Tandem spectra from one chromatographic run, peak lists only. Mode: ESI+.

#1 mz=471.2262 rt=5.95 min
top [60-100%]: [435.249]
high [25-60%]: [437.267 413.266]
mid [5-25%]: [469.288 447.246 436.254 431.247 415.284 414.265 411.211 80.949]
low [0-5%]: [353.163]

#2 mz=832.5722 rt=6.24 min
top [60-100%]: [440.277]
high [25-60%]: [441.281 437.261 299.258]
mid [5-25%]: [829.546 758.523 443.184 439.198 438.267 437.195 423.270 422.265 415.283 300.263]

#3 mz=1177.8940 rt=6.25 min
top [60-100%]: [785.593 357.279]
high [25-60%]: [786.596 375.290]
mid [5-25%]: [787.600 768.586 767.583 393.300 376.293 358.283]

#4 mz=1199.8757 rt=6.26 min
top [60-100%]: [807.575 415.282]
high [25-60%]: [808.578]
mid [5-25%]: [809.581 433.293 416.286]
low [0-5%]: [417.289]

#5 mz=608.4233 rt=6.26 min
top [60-100%]: [357.278]
high [25-60%]: [358.283]
mid [5-25%]: [608.417 449.259 431.253 412.771 412.272 403.269]
low [0-5%]: [599.915 599.414 421.274 403.772 394.266 339.268]

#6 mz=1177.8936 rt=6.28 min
top [60-100%]: [785.593 357.279]
high [25-60%]: [786.596 375.290]
mid [5-25%]: [787.599 768.586 767.582 393.300 376.293 358.283]

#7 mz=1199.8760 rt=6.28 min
top [60-100%]: [807.575 415.282]
high [25-60%]: [808.578]
mid [5-25%]: [809.581 433.292 416.286]

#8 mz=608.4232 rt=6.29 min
top [60-100%]: [357.279]
high [25-60%]: [358.281]
mid [5-25%]: [608.419 449.257 431.247 412.775 412.272 403.267 359.282]
low [0-5%]: [599.417 467.280 415.287 340.269 195.137]

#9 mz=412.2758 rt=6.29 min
top [60-100%]: [357.279]
high [25-60%]: [397.310 358.284]
mid [5-25%]: [398.315 339.270 301.219 229.196 221.154 215.180 213.160 161.130 135.116]
low [0-5%]: [255.210 159.116]

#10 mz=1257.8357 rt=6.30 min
top [60-100%]: [473.240]
high [25-60%]: [865.533 475.240]
mid [5-25%]: [868.540 867.532 866.536 829.554 476.241 474.244 473.323]
low [0-5%]: [474.322]

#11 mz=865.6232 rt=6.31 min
top [60-100%]: [473.324 473.241]
high [25-60%]: [475.239 474.327]
mid [5-25%]: [476.243 475.333 474.242 471.305 437.269]
low [0-5%]: [472.315 80.948]

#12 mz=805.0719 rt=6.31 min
top [60-100%]: [415.282]
mid [5-25%]: [433.293 416.285 413.267]
low [0-5%]: [608.421 417.291]

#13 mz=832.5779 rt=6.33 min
top [60-100%]: [440.278]
high [25-60%]: [441.285 437.263 299.257]
mid [5-25%]: [441.215 438.267 437.192 423.271 422.266 357.277 300.260 268.265]
low [0-5%]: [829.539 436.262]

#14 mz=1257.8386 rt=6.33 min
top [60-100%]: [473.240]
high [25-60%]: [865.529 475.237 474.247]
mid [5-25%]: [868.536 867.538 866.533 865.614 829.551 476.238 473.326]
low [0-5%]: [471.223]

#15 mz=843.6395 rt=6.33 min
top [60-100%]: [415.320 397.311]
high [25-60%]: [416.321 398.314]
mid [5-25%]: [417.330 413.304 395.299 357.278]
low [0-5%]: [449.185 399.322 265.108]

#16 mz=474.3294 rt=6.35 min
top [60-100%]: [437.264 415.277 413.238]
high [25-60%]: [474.327 449.264 438.266 431.247 82.947 80.948]
mid [5-25%]: [467.266 433.257 416.295 250.216 133.100]

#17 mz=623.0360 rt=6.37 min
top [60-100%]: [623.032 540.005]
high [25-60%]: [477.989]
mid [5-25%]: [558.015 541.008 475.990 455.986 415.972 413.975 393.971 351.957 331.955]
low [0-5%]: [457.978 329.957]

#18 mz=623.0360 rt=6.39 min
top [60-100%]: [623.032 540.007]
high [25-60%]: [558.016 477.989]
mid [5-25%]: [541.013 475.991 457.986 455.988 415.974 413.977 393.972 331.957]
low [0-5%]: [351.964 289.943]

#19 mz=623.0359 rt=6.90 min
top [60-100%]: [623.032 540.005]
high [25-60%]: [558.015 477.990]
mid [5-25%]: [559.016 541.008 475.994 457.987 455.988 415.973 413.975 393.970 351.959 331.953]

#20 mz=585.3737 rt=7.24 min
top [60-100%]: [585.368]
mid [5-25%]: [583.265 558.001 271.110 263.179 239.089 221.117 207.104 166.091 164.921 138.064 89.059]

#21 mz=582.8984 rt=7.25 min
top [60-100%]: [164.919 123.042]
high [25-60%]: [581.296 89.059]

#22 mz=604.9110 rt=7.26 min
top [60-100%]: [557.283 539.270 325.163 217.128 169.088 164.081]

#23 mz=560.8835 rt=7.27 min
top [60-100%]: [559.370 559.268 473.255 133.086 102.070]

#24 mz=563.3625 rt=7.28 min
top [60-100%]: [563.359]
mid [5-25%]: [561.347 237.104 166.088 89.061]
low [0-5%]: [267.126 188.103 144.077 133.087 107.971 90.060]

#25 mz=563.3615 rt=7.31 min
top [60-100%]: [563.357]
high [25-60%]: [359.295]
mid [5-25%]: [561.340 180.103 149.137 89.058]
low [0-5%]: [492.228 473.264 433.234 321.135 217.193 193.086 177.109 155.068]

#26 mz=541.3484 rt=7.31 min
top [60-100%]: [541.346]
mid [5-25%]: [539.276 539.236 188.102 179.067 123.041]
low [0-5%]: [479.271 411.198 295.149 253.146 195.080 169.046 144.080 89.060]

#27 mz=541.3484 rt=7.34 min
top [60-100%]: [541.347]
mid [5-25%]: [539.313 539.275 539.205 188.109 181.081 123.040]
low [0-5%]: [480.225 422.266 213.048 146.101 111.079 80.949]

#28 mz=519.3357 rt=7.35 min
top [60-100%]: [519.330]
mid [5-25%]: [517.327 473.261 181.084 163.070 144.078 140.902 138.908 109.065]
low [0-5%]: [481.219 479.275 166.089 80.947]

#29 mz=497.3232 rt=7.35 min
top [60-100%]: [497.319]
mid [5-25%]: [415.253 253.143 193.083 133.085 97.100]
low [0-5%]: [495.249 395.225 249.117 197.077 183.134 155.016 124.042 123.081]

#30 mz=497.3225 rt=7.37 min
top [60-100%]: [497.321]
mid [5-25%]: [495.254 451.261 399.285 155.009 124.039 123.041]
low [0-5%]: [495.310 455.316 415.255 133.087 113.063 95.084 89.058]

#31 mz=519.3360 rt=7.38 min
top [60-100%]: [519.331]
mid [5-25%]: [517.360 517.297 500.348 491.263 263.161 184.078 179.071 140.901 104.106 89.058]
low [0-5%]: [506.366 501.345]

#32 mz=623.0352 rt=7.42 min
top [60-100%]: [623.033 540.006]
high [25-60%]: [558.016 477.987]
mid [5-25%]: [541.012 475.995 457.989 455.991 415.971 413.979 393.971 352.943]
low [0-5%]: [351.960 291.938]

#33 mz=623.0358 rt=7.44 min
top [60-100%]: [623.033 540.005]
high [25-60%]: [558.018 477.990]
mid [5-25%]: [541.010 475.996 455.985 415.972 413.975 395.968 393.972 351.962 331.956]
low [0-5%]: [290.929]

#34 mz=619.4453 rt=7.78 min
top [60-100%]: [540.007]
high [25-60%]: [558.015 477.988]
mid [5-25%]: [619.439 541.006 475.995 457.979 455.984 415.974 413.982 393.972 331.952]
low [0-5%]: [352.022 351.959]

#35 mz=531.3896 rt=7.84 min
top [60-100%]: [531.385]
mid [5-25%]: [499.346 419.257 200.951 197.076 123.041 97.064 80.947]

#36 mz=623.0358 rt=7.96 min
top [60-100%]: [623.032 540.005]
high [25-60%]: [477.990]
mid [5-25%]: [558.018 541.008 475.989 455.989 415.971 413.976 393.969 331.955 290.924]
low [0-5%]: [478.988 351.954]

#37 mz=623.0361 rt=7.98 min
top [60-100%]: [623.032 540.005]
high [25-60%]: [558.018 477.990]
mid [5-25%]: [541.012 478.993 475.996 455.988 415.971 413.975 393.972 353.959 351.961 331.952]

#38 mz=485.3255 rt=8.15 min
top [60-100%]: [485.323]
mid [5-25%]: [397.267 123.043]

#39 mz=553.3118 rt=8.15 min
top [60-100%]: [507.307]
high [25-60%]: [508.308]
mid [5-25%]: [509.319 419.254 365.161 363.139 293.171 237.112 137.058 121.061 119.086]

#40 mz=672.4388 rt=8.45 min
top [60-100%]: [672.436]
mid [5-25%]: [670.459 670.343 669.342 295.110 229.119 195.101 179.110 177.109]

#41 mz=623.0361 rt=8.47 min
top [60-100%]: [623.030 540.007]
high [25-60%]: [558.019 477.991]
mid [5-25%]: [541.012 475.993 455.986 415.972 413.980 395.969 393.969]
low [0-5%]: [456.991 353.957 290.933]

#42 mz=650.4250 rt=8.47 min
top [60-100%]: [650.420]
mid [5-25%]: [133.082]
low [0-5%]: [349.287 331.193 281.100 226.953]

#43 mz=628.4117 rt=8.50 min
top [60-100%]: [628.406]
low [0-5%]: [625.404 625.293 579.281 327.139 323.119 226.951 137.056 123.041]

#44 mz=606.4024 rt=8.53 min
top [60-100%]: [606.395]
mid [5-25%]: [336.925]
low [0-5%]: [179.105]

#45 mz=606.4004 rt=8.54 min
top [60-100%]: [606.394]
mid [5-25%]: [123.042]
low [0-5%]: [295.144 251.122 213.165 179.069 117.097]

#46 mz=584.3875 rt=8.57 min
top [60-100%]: [584.382]
mid [5-25%]: [581.365 327.141 295.154 205.049]
low [0-5%]: [527.250 383.194 325.120 209.080]

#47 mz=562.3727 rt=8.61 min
top [60-100%]: [562.368]
low [0-5%]: [276.178 223.089 137.059]

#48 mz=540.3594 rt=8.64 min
top [60-100%]: [540.355]
mid [5-25%]: [538.275 537.295 351.178 309.130 295.151 239.088 237.111 200.953 144.076 123.047]
low [0-5%]: [485.386 195.099 181.083]

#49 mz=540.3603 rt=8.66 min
top [60-100%]: [540.356]
mid [5-25%]: [336.933 256.263]
low [0-5%]: [538.264 485.361 363.179 311.144 253.105 221.128 200.956 177.112 123.041 81.071]

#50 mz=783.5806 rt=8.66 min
top [60-100%]: [355.264]
mid [5-25%]: [729.551 485.351 373.267 357.279 356.266 337.257]
low [0-5%]: [730.546 421.208 374.276 353.193 323.147 195.136 158.965]

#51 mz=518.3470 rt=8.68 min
top [60-100%]: [518.343]
mid [5-25%]: [285.125]
low [0-5%]: [516.338 455.046 197.077 181.084 123.044]

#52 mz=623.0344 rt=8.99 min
top [60-100%]: [623.033 540.007]
high [25-60%]: [477.990]
mid [5-25%]: [558.014 541.007 475.997 457.981 455.987 415.977 413.981 393.973 353.957 331.952]
low [0-5%]: [395.966]

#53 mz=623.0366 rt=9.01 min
top [60-100%]: [623.034 540.007]
high [25-60%]: [558.019 477.987]
mid [5-25%]: [541.010 475.995 457.989 455.987 415.971 413.977 393.972 351.961 331.953 311.950]

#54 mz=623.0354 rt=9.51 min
top [60-100%]: [623.034 540.009]
high [25-60%]: [477.992]
mid [5-25%]: [558.017 541.013 478.987 475.993 457.985 455.986 415.971 413.980 393.971 331.959 295.153]

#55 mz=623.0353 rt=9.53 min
top [60-100%]: [623.033 540.005]
high [25-60%]: [477.992]
mid [5-25%]: [558.018 541.008 478.987 475.991 457.979 455.989 415.974 413.978 393.972 351.966 291.940]

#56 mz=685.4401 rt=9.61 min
top [60-100%]: [685.436]
mid [5-25%]: [367.177 329.153 327.127 295.151 293.138 223.094 216.922 209.082 205.081 193.085 181.079 158.962]
low [0-5%]: [278.148]

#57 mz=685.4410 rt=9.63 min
top [60-100%]: [685.438]
mid [5-25%]: [683.347 381.188 369.185 342.782 309.171 265.135 223.096 216.925 209.078 208.068 181.083 123.043]
low [0-5%]: [455.216]

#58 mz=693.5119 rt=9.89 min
top [60-100%]: [360.325]
mid [5-25%]: [693.506 691.531 691.463 361.324 323.152 307.155 295.151 251.128 226.950 218.919 216.922 137.055 104.993]

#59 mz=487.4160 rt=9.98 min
top [60-100%]: [487.411]
high [25-60%]: [90.977]
mid [5-25%]: [485.392 485.277 355.071 244.842 242.847 216.921 209.078 191.070 184.888 158.965 123.041 79.055]

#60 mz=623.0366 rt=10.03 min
top [60-100%]: [623.033 540.010]
mid [5-25%]: [558.021 477.991 475.988 455.986 415.970 393.967 333.951 267.121 253.106 226.948 211.095 123.043]

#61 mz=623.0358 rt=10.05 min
top [60-100%]: [623.031 540.004]
high [25-60%]: [558.016 477.996]
mid [5-25%]: [541.018 475.986 457.984 455.991 415.969 413.979 393.967 311.950 226.952 123.042]

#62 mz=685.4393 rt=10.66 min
top [60-100%]: [685.437]
high [25-60%]: [216.921]
mid [5-25%]: [683.467 295.152 293.136 267.129 253.104 237.112 226.952 209.077 197.080 183.063 158.963 123.042]

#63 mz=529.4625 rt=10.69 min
top [60-100%]: [529.456]
high [25-60%]: [158.965]
mid [5-25%]: [527.444 527.279 271.118 267.117 261.069 251.090 216.925 209.075 200.951 123.042 90.977 64.979]

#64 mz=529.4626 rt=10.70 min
top [60-100%]: [529.460]
mid [5-25%]: [527.444 296.159 237.108 221.117 219.102 209.077 200.953 195.098 179.070 158.965 137.057 123.042 90.977]

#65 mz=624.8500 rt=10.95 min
top [60-100%]: [622.029]
mid [5-25%]: [623.032 540.005 226.951 216.924]
low [0-5%]: [558.016 477.987 158.964 123.042 90.977]

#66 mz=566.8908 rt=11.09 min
top [60-100%]: [226.950]
mid [5-25%]: [565.362 565.278 362.926 253.106 251.126 227.952 218.921 216.923 197.076 182.085 165.050 158.963 123.043]

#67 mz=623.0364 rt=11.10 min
top [60-100%]: [623.031 540.003 226.952]
high [25-60%]: [558.024 477.996 216.923 158.963]
mid [5-25%]: [455.977 393.969 218.919 209.080 191.961 137.058 90.977]

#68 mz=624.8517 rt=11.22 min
top [60-100%]: [622.029]
mid [5-25%]: [623.030 540.008 226.951 216.922]
low [0-5%]: [477.986 475.989 455.984 393.973 209.079 158.962]

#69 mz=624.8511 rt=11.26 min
top [60-100%]: [622.029]
mid [5-25%]: [623.032 226.949]
low [0-5%]: [352.896 216.922]

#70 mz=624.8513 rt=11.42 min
top [60-100%]: [622.029]
mid [5-25%]: [623.034 226.951]
low [0-5%]: [352.894 216.923]

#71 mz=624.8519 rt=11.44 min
top [60-100%]: [622.029]
mid [5-25%]: [623.035 540.006 226.952 216.923]
low [0-5%]: [477.993 200.951 158.965]

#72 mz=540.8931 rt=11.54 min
top [60-100%]: [200.951]
mid [5-25%]: [539.286 411.236 336.928 295.156 282.284 277.140 237.111 221.115 216.924 195.101 181.082 123.041 83.061]

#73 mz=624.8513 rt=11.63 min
top [60-100%]: [622.028]
mid [5-25%]: [623.031 540.008 226.951]
low [0-5%]: [558.017 477.991 475.994 216.922 158.964 123.041]

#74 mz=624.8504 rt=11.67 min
top [60-100%]: [622.027]
mid [5-25%]: [623.035 540.004 226.952 216.922 158.963]
low [0-5%]: [558.018 477.981 455.985 218.921 200.955 193.085 90.977]

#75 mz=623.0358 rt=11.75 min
top [60-100%]: [623.031 540.007]
high [25-60%]: [477.988 393.967 226.950 216.923 158.965]
mid [5-25%]: [558.018 541.010 455.986 218.921 200.954 123.040 90.976]

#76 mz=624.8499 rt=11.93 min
top [60-100%]: [622.029]
mid [5-25%]: [623.033 540.004 477.993 226.952 216.923 209.076 158.964]
low [0-5%]: [541.008]

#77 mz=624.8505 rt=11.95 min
top [60-100%]: [622.027]
mid [5-25%]: [623.031 540.005 477.993 226.951 216.923]
low [0-5%]: [558.016 237.113 158.965 123.041 90.976]

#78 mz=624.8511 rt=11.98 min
top [60-100%]: [622.029]
mid [5-25%]: [623.031 540.007 226.952 216.922 158.965]
low [0-5%]: [477.985 475.989 90.977]

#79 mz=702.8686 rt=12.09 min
top [60-100%]: [226.951]
mid [5-25%]: [699.600 362.926 311.135 253.103 227.955 216.919 200.952 195.102 181.085 158.966 123.039]
low [0-5%]: [373.011 177.089]

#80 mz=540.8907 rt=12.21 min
top [60-100%]: [200.951]
high [25-60%]: [336.929]
mid [5-25%]: [539.288 538.270 271.114 237.109 235.135 226.950 218.918 216.922 209.079 206.896 195.097 123.041]

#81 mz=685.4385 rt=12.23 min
top [60-100%]: [226.950 216.924]
high [25-60%]: [685.436]
mid [5-25%]: [682.420 327.142 323.144 311.149 284.911 237.109 218.920 206.893 200.953 197.077 123.042]

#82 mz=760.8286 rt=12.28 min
top [60-100%]: [226.951]
high [25-60%]: [352.897 216.923]
mid [5-25%]: [430.912 420.885 362.929 294.940 237.109 211.098 209.079 200.953 158.964 123.040 90.977]

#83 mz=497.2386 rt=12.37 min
top [60-100%]: [158.964 90.976]
high [25-60%]: [226.951 123.042]
mid [5-25%]: [351.179 339.140 311.149 309.171 279.117 237.113 209.078 181.085 179.066 137.058]

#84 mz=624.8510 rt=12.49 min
top [60-100%]: [622.028]
mid [5-25%]: [623.032 540.007 226.951 216.924 90.977]
low [0-5%]: [477.986 218.922 158.963]

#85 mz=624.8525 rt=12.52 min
top [60-100%]: [622.030]
mid [5-25%]: [623.035 540.003 226.952 216.923 158.964]
low [0-5%]: [477.996 181.082]

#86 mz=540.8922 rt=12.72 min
top [60-100%]: [200.952]
mid [5-25%]: [539.278 538.291 336.930 295.145 283.260 237.107 226.952 216.923 197.077 193.084 181.082 123.043 64.977]

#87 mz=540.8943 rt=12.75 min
top [60-100%]: [200.952]
high [25-60%]: [336.924]
mid [5-25%]: [539.280 538.265 295.152 267.121 253.128 251.129 237.109 226.957 216.918 209.082 181.083 123.041]

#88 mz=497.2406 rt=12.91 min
top [60-100%]: [158.964 90.977]
high [25-60%]: [226.951]
mid [5-25%]: [495.246 309.163 251.126 237.112 221.114 195.097 193.084 177.093 159.968 123.043 121.062]

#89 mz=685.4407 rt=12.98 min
top [60-100%]: [685.435]
mid [5-25%]: [226.951 218.922 216.924 158.964 123.041]
low [0-5%]: [683.365 412.852 295.153 288.154 279.118 200.954 179.065 90.979]

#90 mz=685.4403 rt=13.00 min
top [60-100%]: [685.435]
mid [5-25%]: [226.950 216.921 158.963]
low [0-5%]: [352.900 351.963 342.869 336.927 251.086 218.919 200.948 124.048 123.041 90.979]

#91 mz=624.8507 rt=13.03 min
top [60-100%]: [622.030]
high [25-60%]: [623.031]
mid [5-25%]: [558.028 540.009 226.953 216.922 200.952 158.964]
low [0-5%]: [367.173 336.953 323.147 218.923 181.085 90.974]

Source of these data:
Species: Homo sapiens
Instrument: maXis
This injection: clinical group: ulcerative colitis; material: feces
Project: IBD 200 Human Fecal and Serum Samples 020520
